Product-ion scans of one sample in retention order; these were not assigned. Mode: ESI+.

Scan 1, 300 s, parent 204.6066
81.021[44]
105.033[31]
118.031[34]
159.083[47]
161.934[31]
167.093[51]
172.058[58]
173.098[32]
181.093[31]
182.107[81]
182.965[38]
184.078[31]
186.106[60]
192.077[34]
193.101[56]
194.105[32]
195.048[100]
195.109[37]
197.125[34]
201.103[46]
202.105[44]
203.104[40]

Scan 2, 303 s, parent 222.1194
89.041[96]
110.105[65]
114.092[67]
130.999[75]
139.967[66]
141.957[65]
150.079[86]
161.067[100]
163.113[68]
172.098[61]
173.111[66]
178.066[80]
182.987[68]
189.102[71]
192.077[65]
200.109[53]
203.039[59]
205.081[71]
207.139[77]
209.063[58]
209.135[68]
213.107[54]

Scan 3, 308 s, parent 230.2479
79.053[5]
87.041[5]
102.900[7]
105.033[7]
109.104[10]
136.061[4]
152.060[4]
159.821[4]
184.016[4]
185.128[5]
186.057[6]
188.053[4]
189.094[5]
191.018[4]
197.007[4]
207.059[4]
209.063[5]
211.101[5]
211.170[5]
216.262[5]
220.109[5]
230.247[100]

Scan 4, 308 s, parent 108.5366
87.005[86]
97.029[100]

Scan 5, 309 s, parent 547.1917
177.123[17]
233.079[31]
234.081[25]
246.026[16]
247.135[17]
297.111[18]
335.228[20]
337.102[100]
338.106[57]
341.164[19]
361.038[18]
391.110[16]
446.773[17]
448.270[16]
466.107[16]
470.983[18]
508.332[16]
521.773[18]
526.994[27]
529.332[19]
537.522[16]
545.344[26]

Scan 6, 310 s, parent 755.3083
147.073[23]
151.037[23]
153.092[23]
195.114[42]
224.166[28]
254.252[24]
309.167[23]
357.064[26]
363.953[23]
409.281[23]
415.247[26]
431.091[23]
445.212[26]
446.017[23]
521.732[26]
575.275[44]
635.268[34]
636.261[24]
672.602[23]
695.288[37]
696.289[25]
755.312[100]

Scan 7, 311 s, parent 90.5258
79.018[65]
79.087[9]
88.023[100]

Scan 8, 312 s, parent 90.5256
79.016[100]
87.861[45]
88.023[99]
88.063[13]

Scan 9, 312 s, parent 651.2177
97.103[4]
136.094[4]
222.102[4]
223.137[6]
227.254[5]
307.092[6]
318.050[5]
335.221[19]
336.216[7]
337.105[100]
337.161[6]
337.235[15]
337.278[4]
338.109[18]
339.107[4]
351.186[5]
354.218[5]
355.238[6]
469.254[4]
583.241[4]
590.765[4]
598.444[5]

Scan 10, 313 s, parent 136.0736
107.084[25]
108.971[20]
109.100[32]
136.073[100]

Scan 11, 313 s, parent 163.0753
84.958[34]
105.035[100]
105.071[12]
106.091[42]
107.085[32]
107.105[17]
110.972[48]
116.977[48]
139.984[44]
140.030[40]
145.002[24]
146.000[39]
152.060[48]
160.050[35]
160.080[52]
163.078[84]

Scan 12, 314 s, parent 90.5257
79.018[68]
83.904[18]
88.024[100]
88.556[8]
90.528[47]

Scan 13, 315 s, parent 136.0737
80.944[21]
114.966[21]
118.918[2]
126.042[26]
136.074[100]

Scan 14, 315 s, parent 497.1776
95.090[16]
113.070[13]
163.115[15]
206.087[15]
211.063[23]
233.077[19]
235.099[18]
260.992[14]
277.068[25]
289.173[14]
301.079[16]
337.096[25]
341.176[14]
375.138[22]
379.020[13]
381.096[24]
417.085[15]
435.316[13]
479.443[15]
495.274[16]
495.376[16]
497.180[100]

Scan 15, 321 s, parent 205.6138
98.973[57]
105.032[31]
107.037[32]
123.079[30]
124.050[36]
131.043[39]
143.057[41]
144.061[31]
145.069[35]
155.106[34]
162.071[41]
164.069[36]
167.090[32]
175.102[35]
178.996[36]
185.099[100]
186.112[36]
194.103[97]
195.047[35]
195.098[41]
195.120[43]
203.115[37]

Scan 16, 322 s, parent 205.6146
109.100[34]
124.006[34]
134.065[43]
139.053[43]
141.129[34]
159.008[36]
159.058[34]
159.095[44]
160.994[36]
166.087[36]
167.089[41]
175.071[34]
176.100[33]
185.080[39]
185.108[100]
186.006[36]
194.022[44]
194.109[45]
197.083[36]
203.059[34]
203.112[44]
204.046[35]

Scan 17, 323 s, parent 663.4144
180.155[17]
211.063[21]
229.074[47]
243.086[21]
247.083[26]
267.089[18]
303.109[25]
303.915[22]
321.205[23]
335.217[32]
337.249[25]
349.195[17]
351.188[61]
351.219[34]
352.188[23]
353.139[17]
353.202[67]
369.196[84]
371.207[24]
387.213[27]
415.203[20]
663.415[100]

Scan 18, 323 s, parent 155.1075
83.088[64]
94.069[27]
97.991[28]
101.960[68]
105.041[39]
109.104[100]
113.962[31]
152.058[70]
155.111[51]

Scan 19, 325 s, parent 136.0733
81.067[23]
95.082[11]
110.063[41]
115.045[38]
116.972[38]
120.043[49]
128.908[4]
136.071[100]

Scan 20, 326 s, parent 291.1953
85.068[62]
85.101[60]
93.067[58]
139.119[47]
141.102[50]
149.098[66]
167.018[50]
185.095[46]
193.121[59]
209.075[46]
217.199[47]
219.101[50]
231.143[60]
233.115[58]
237.161[49]
237.185[62]
244.179[53]
245.182[100]
255.178[79]
268.151[52]
268.842[50]
273.184[56]

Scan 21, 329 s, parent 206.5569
104.906[3]
105.034[100]
106.036[13]
134.049[5]
160.990[32]
162.001[6]
163.985[3]
176.851[4]
177.041[4]
179.001[23]
179.076[3]
179.102[5]
180.008[7]
187.054[4]
195.048[35]
195.103[3]
197.012[23]
198.134[4]
204.054[22]
205.056[7]

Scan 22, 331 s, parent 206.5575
93.092[7]
96.128[8]
102.959[11]
105.034[100]
106.033[7]
107.037[6]
117.003[8]
160.991[21]
166.000[8]
166.097[7]
167.082[7]
177.039[7]
179.001[53]
180.004[14]
182.025[6]
188.122[7]
195.011[6]
195.047[50]
195.971[10]
197.011[41]
198.019[21]
204.055[26]

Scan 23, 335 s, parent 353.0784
75.026[46]
81.069[58]
95.085[59]
113.060[49]
121.101[43]
133.095[48]
137.133[54]
149.055[46]
149.134[49]
153.092[45]
161.132[43]
173.142[52]
197.052[54]
228.112[49]
259.200[50]
261.225[48]
263.074[43]
263.232[50]
324.736[42]
331.250[45]
333.212[52]
351.225[100]

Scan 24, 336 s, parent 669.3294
149.057[6]
211.065[5]
224.973[5]
229.074[6]
247.085[6]
309.667[5]
336.087[5]
337.202[15]
353.079[100]
353.267[5]
354.080[18]
355.081[8]
355.214[26]
355.288[7]
356.217[14]
369.192[6]
370.208[5]
373.226[41]
374.236[6]
391.235[10]
667.309[6]
669.328[29]

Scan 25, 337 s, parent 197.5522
96.083[12]
97.101[12]
105.034[100]
106.041[18]
128.032[17]
151.110[8]
160.991[31]
179.001[51]
179.060[14]
179.095[17]
181.007[13]
195.051[20]

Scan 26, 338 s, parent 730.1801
117.095[7]
148.873[7]
149.060[9]
160.993[11]
179.001[17]
256.041[6]
315.130[7]
345.058[8]
415.247[10]
415.851[6]
416.066[82]
417.068[21]
417.216[12]
417.254[7]
419.243[6]
434.076[100]
435.080[26]
475.134[7]
520.240[6]
656.865[6]
728.363[6]
730.188[8]

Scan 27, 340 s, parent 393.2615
111.115[5]
119.085[5]
149.059[5]
156.073[6]
157.100[5]
209.147[4]
285.049[5]
307.990[5]
337.116[5]
341.129[6]
343.196[7]
346.263[5]
348.112[5]
349.099[4]
351.183[6]
353.668[9]
359.133[5]
362.756[5]
373.232[5]
383.663[6]
390.481[8]
393.262[100]

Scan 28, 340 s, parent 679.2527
187.149[8]
226.123[5]
249.045[6]
261.017[5]
283.093[6]
285.096[5]
334.095[12]
337.105[100]
338.107[12]
339.110[7]
353.196[8]
353.270[5]
353.665[10]
365.137[95]
365.230[5]
365.997[5]
366.140[39]
367.139[9]
373.232[6]
514.312[5]
669.336[5]
677.417[5]

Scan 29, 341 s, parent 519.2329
95.087[12]
97.099[12]
105.031[29]
149.059[51]
150.060[12]
184.072[18]
187.149[11]
193.087[23]
223.060[12]
243.215[14]
293.098[31]
294.100[14]
318.133[12]
334.096[100]
335.093[18]
353.169[15]
371.082[19]
373.231[13]
389.089[13]
475.108[20]
486.952[11]
493.119[20]

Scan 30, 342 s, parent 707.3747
225.123[9]
243.087[10]
245.138[13]
261.223[10]
267.049[10]
337.103[75]
338.108[16]
339.256[9]
353.180[12]
355.218[12]
365.137[22]
373.224[11]
391.243[33]
392.246[16]
393.260[100]
394.265[25]
407.060[10]
408.296[11]
409.051[19]
683.276[11]
705.463[16]
705.534[11]

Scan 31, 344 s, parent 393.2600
114.096[12]
123.119[11]
149.057[10]
173.129[12]
189.132[11]
222.051[11]
230.156[10]
237.112[10]
331.191[12]
343.129[14]
348.171[12]
357.278[12]
359.220[10]
373.240[11]
376.118[11]
377.365[10]
383.208[12]
383.733[12]
391.173[10]
391.338[11]
391.755[11]
393.261[100]

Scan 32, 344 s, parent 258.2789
83.048[4]
87.947[3]
99.086[4]
123.121[3]
166.066[3]
167.970[3]
170.043[3]
187.176[4]
202.105[4]
203.138[4]
215.024[3]
215.085[3]
221.188[3]
225.185[3]
229.128[3]
240.265[10]
240.726[3]
241.274[5]
247.035[3]
249.048[3]
249.142[3]
258.280[100]

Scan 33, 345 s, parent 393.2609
105.031[13]
109.085[14]
112.060[14]
119.084[14]
149.061[14]
167.034[14]
199.176[13]
233.077[13]
257.085[13]
260.992[15]
317.129[13]
333.219[13]
340.145[15]
346.722[15]
355.233[14]
357.297[25]
361.666[14]
369.184[24]
377.315[18]
388.080[15]
391.239[38]
393.259[100]

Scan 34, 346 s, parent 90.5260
79.019[58]
88.024[100]
88.083[7]
88.526[15]
90.528[16]

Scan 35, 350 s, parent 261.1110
95.086[12]
97.989[11]
121.098[12]
130.087[13]
136.117[12]
143.074[11]
145.098[16]
149.152[10]
176.972[16]
183.094[14]
187.114[13]
187.147[20]
189.129[11]
203.036[12]
203.098[11]
220.989[16]
221.045[11]
225.154[14]
227.174[10]
230.135[10]
259.247[13]
261.113[100]

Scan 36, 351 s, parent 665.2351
297.091[7]
332.224[7]
335.193[9]
337.104[100]
337.236[7]
338.109[32]
351.121[84]
351.186[11]
352.125[35]
353.077[7]
353.122[8]
355.068[7]
369.203[7]
391.253[12]
392.318[7]
399.888[8]
467.667[7]
627.350[7]
641.381[8]
661.583[7]
663.413[13]
665.241[9]

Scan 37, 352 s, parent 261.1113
114.090[21]
117.091[19]
126.042[28]
145.096[25]
165.069[29]
172.105[28]
175.126[43]
178.003[30]
179.036[19]
179.145[25]
194.130[30]
201.051[28]
213.113[36]
217.085[40]
217.129[19]
219.211[25]
221.034[23]
221.063[19]
226.117[19]
238.145[27]
258.039[19]
261.115[100]

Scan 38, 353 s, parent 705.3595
133.088[5]
171.084[5]
221.140[5]
334.201[5]
337.104[8]
337.280[5]
337.894[6]
340.395[5]
365.136[10]
379.244[5]
391.245[100]
392.253[25]
393.253[11]
396.250[5]
407.056[4]
408.204[5]
409.052[5]
476.245[5]
505.280[5]
643.336[5]
683.240[5]
697.270[5]

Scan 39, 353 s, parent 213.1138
92.049[50]
95.051[58]
99.042[50]
105.029[47]
106.038[45]
108.084[64]
119.049[47]
125.979[50]
130.087[45]
150.067[70]
153.099[50]
159.972[55]
160.984[49]
163.024[64]
175.107[49]
194.075[50]
195.109[51]
195.144[50]
196.110[48]
207.110[49]
211.072[48]
213.116[100]

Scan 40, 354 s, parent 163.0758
92.049[19]
105.037[30]
110.977[38]
115.086[3]
119.052[27]
144.001[31]
145.184[3]
148.073[21]
160.072[27]
163.073[100]

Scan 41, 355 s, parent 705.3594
186.112[9]
337.104[9]
345.176[11]
351.186[9]
369.150[9]
387.137[9]
391.149[10]
391.246[100]
392.245[36]
393.130[11]
403.075[9]
407.172[10]
419.264[11]
421.143[9]
425.266[11]
542.276[9]
546.186[10]
594.715[9]
610.307[11]
618.211[9]
682.726[11]
703.443[13]

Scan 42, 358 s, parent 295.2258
84.958[28]
101.023[31]
113.096[26]
133.100[34]
152.863[26]
161.133[31]
163.047[31]
163.113[25]
181.122[51]
189.106[33]
189.926[25]
219.093[32]
222.123[28]
236.149[28]
236.185[26]
245.067[25]
249.222[34]
250.227[31]
277.216[53]
278.184[27]
278.225[30]
295.222[100]

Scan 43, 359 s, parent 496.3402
99.044[44]
104.109[79]
112.079[64]
127.075[48]
166.105[43]
172.092[42]
184.074[90]
193.095[44]
195.098[50]
245.201[44]
277.223[56]
343.215[43]
358.685[52]
361.182[46]
374.728[43]
393.168[51]
402.126[42]
445.166[44]
493.290[56]
494.280[51]
494.404[48]
496.335[100]

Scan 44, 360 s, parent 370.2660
93.069[25]
123.115[20]
147.071[29]
151.110[40]
152.112[29]
167.031[17]
204.091[21]
241.198[18]
274.169[18]
277.216[83]
278.219[30]
279.156[18]
281.216[21]
289.180[22]
295.123[19]
317.132[18]
327.188[38]
345.210[41]
349.148[17]
351.250[100]
353.186[18]
354.173[19]

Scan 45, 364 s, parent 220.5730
77.034[23]
105.012[24]
105.034[78]
105.876[18]
113.962[20]
121.100[19]
147.984[19]
150.986[24]
160.997[27]
163.057[19]
179.002[54]
181.005[23]
181.050[17]
193.123[24]
195.123[24]
196.138[21]
197.019[24]
199.084[29]
207.099[18]
209.063[100]
215.022[21]
218.076[28]

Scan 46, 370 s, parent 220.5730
81.069[6]
105.034[100]
105.124[6]
106.036[8]
137.137[5]
160.990[26]
161.097[10]
175.007[5]
178.999[13]
180.014[6]
197.011[26]
200.058[6]
207.984[5]
209.065[68]
209.109[6]
210.059[5]
212.064[5]
214.928[5]
215.023[17]
215.062[5]
216.027[8]
218.071[16]

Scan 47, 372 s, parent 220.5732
105.034[100]
106.036[20]
107.037[5]
150.982[8]
160.993[42]
163.024[5]
163.073[15]
167.986[6]
175.003[6]
179.003[19]
191.017[7]
191.050[6]
194.970[8]
197.011[40]
209.066[85]
209.126[5]
210.069[8]
211.069[6]
211.988[5]
215.022[33]
216.025[5]
218.073[36]

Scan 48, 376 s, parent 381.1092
111.115[14]
133.093[12]
147.117[13]
151.100[13]
185.128[23]
196.122[14]
209.072[12]
223.176[11]
227.170[13]
261.171[11]
279.953[12]
295.242[18]
297.176[16]
339.156[13]
339.221[12]
353.713[17]
359.170[18]
361.302[18]
361.681[21]
363.313[14]
369.194[12]
381.109[100]

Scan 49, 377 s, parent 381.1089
125.059[25]
163.077[18]
179.084[33]
179.116[26]
189.113[22]
241.102[16]
262.967[21]
263.238[20]
275.124[20]
305.149[18]
322.208[17]
337.192[21]
339.185[17]
344.261[18]
353.283[19]
359.227[32]
363.309[35]
363.380[18]
367.134[21]
379.190[17]
379.352[18]
381.108[100]

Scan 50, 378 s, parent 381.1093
99.119[22]
107.072[32]
133.079[23]
149.140[28]
150.100[27]
155.081[29]
167.183[31]
199.120[21]
319.192[23]
321.153[20]
321.243[24]
321.250[31]
324.246[21]
338.680[25]
351.175[27]
359.225[21]
364.234[23]
364.308[41]
370.189[23]
379.155[21]
379.236[41]
381.107[100]

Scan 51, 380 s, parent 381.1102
85.099[69]
89.056[43]
102.067[38]
133.091[45]
147.118[37]
155.138[43]
159.105[34]
177.121[43]
185.023[36]
195.121[95]
218.064[38]
251.196[42]
297.269[42]
308.709[37]
323.166[34]
341.211[48]
353.340[37]
359.221[74]
363.314[48]
364.323[37]
364.412[39]
381.112[100]

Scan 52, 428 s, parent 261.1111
119.085[61]
123.119[62]
127.084[63]
162.066[52]
175.115[62]
187.122[49]
201.082[100]
203.121[48]
207.142[55]
208.064[79]
209.167[62]
217.196[84]
218.079[46]
219.096[69]
225.143[58]
235.160[79]
238.833[48]
243.073[48]
245.123[51]
245.220[51]

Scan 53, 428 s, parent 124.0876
102.892[7]
124.087[100]

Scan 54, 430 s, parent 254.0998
87.045[47]
88.046[19]
105.907[16]
107.087[21]
113.125[21]
118.091[18]
125.135[19]
139.168[25]
147.102[26]
157.929[23]
164.821[24]
172.098[100]
172.126[23]
194.075[40]
195.081[16]
195.103[17]
208.104[23]
219.209[18]
238.191[21]
241.136[20]
252.177[19]
254.102[83]

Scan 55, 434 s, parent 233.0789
87.047[12]
97.988[11]
114.090[17]
151.105[15]
164.982[14]
167.108[13]
172.094[39]
173.077[13]
173.100[12]
174.070[11]
187.100[13]
189.085[9]
192.869[6]
193.018[13]
211.173[6]
233.079[100]

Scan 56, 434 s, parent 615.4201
127.109[6]
137.095[6]
167.121[5]
177.123[5]
178.011[5]
198.153[5]
254.103[6]
291.235[6]
299.196[6]
302.135[6]
310.255[5]
316.053[5]
339.171[5]
358.263[5]
359.193[5]
378.339[5]
425.959[6]
435.224[5]
568.266[5]
612.913[6]
613.424[10]
615.422[100]

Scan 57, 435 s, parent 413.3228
91.056[14]
95.090[10]
123.121[10]
124.125[9]
175.155[11]
177.126[9]
199.098[11]
200.148[12]
208.222[10]
211.199[10]
225.167[12]
241.226[10]
253.087[9]
260.873[10]
269.184[12]
323.659[12]
326.225[10]
332.224[10]
349.210[11]
395.362[9]
411.358[56]
413.324[100]

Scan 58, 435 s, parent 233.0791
87.043[6]
103.025[14]
130.087[4]
172.098[18]
172.910[8]
173.106[14]
188.785[9]
190.096[8]
199.772[9]
209.063[14]
230.998[7]
233.080[100]

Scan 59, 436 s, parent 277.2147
131.087[73]
149.024[69]
167.034[47]
171.123[50]
187.773[64]
205.115[48]
219.175[57]
245.070[16]
259.174[34]
265.158[50]
277.218[100]

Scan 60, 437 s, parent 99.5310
88.005[100]
97.028[100]

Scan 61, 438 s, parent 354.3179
97.052[26]
105.073[23]
124.118[26]
131.087[23]
145.112[22]
147.082[28]
177.133[29]
185.174[21]
189.030[22]
195.017[28]
267.159[22]
293.176[22]
303.308[24]
313.289[21]
324.682[21]
331.304[32]
332.306[31]
333.200[24]
336.335[21]
338.342[100]
352.216[25]
354.315[43]

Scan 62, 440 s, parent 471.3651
95.090[10]
135.080[10]
145.103[12]
157.114[15]
158.992[10]
163.151[11]
188.143[10]
189.105[10]
307.117[9]
311.193[12]
317.178[10]
343.229[9]
347.170[10]
355.300[11]
358.312[10]
372.269[10]
455.355[24]
459.260[10]
461.257[10]
468.290[13]
469.364[15]
471.365[100]

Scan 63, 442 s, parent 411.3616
89.064[53]
97.097[62]
122.107[42]
154.982[40]
159.118[44]
169.054[41]
196.144[43]
259.052[45]
259.164[40]
273.176[39]
353.145[40]
353.265[43]
355.155[47]
363.377[49]
371.196[41]
376.313[51]
381.288[50]
381.338[46]
392.118[43]
395.316[82]
409.103[48]
411.364[100]

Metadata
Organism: Homo sapiens
Mass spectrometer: maXis (Bruker Daltonics maXis series)
Study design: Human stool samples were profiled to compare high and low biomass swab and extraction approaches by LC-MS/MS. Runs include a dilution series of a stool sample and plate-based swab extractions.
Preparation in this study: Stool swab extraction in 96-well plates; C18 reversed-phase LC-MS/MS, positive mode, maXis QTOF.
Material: human stool
Data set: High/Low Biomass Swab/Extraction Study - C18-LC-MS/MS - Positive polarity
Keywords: HighBiomass, LowBiomass
Repository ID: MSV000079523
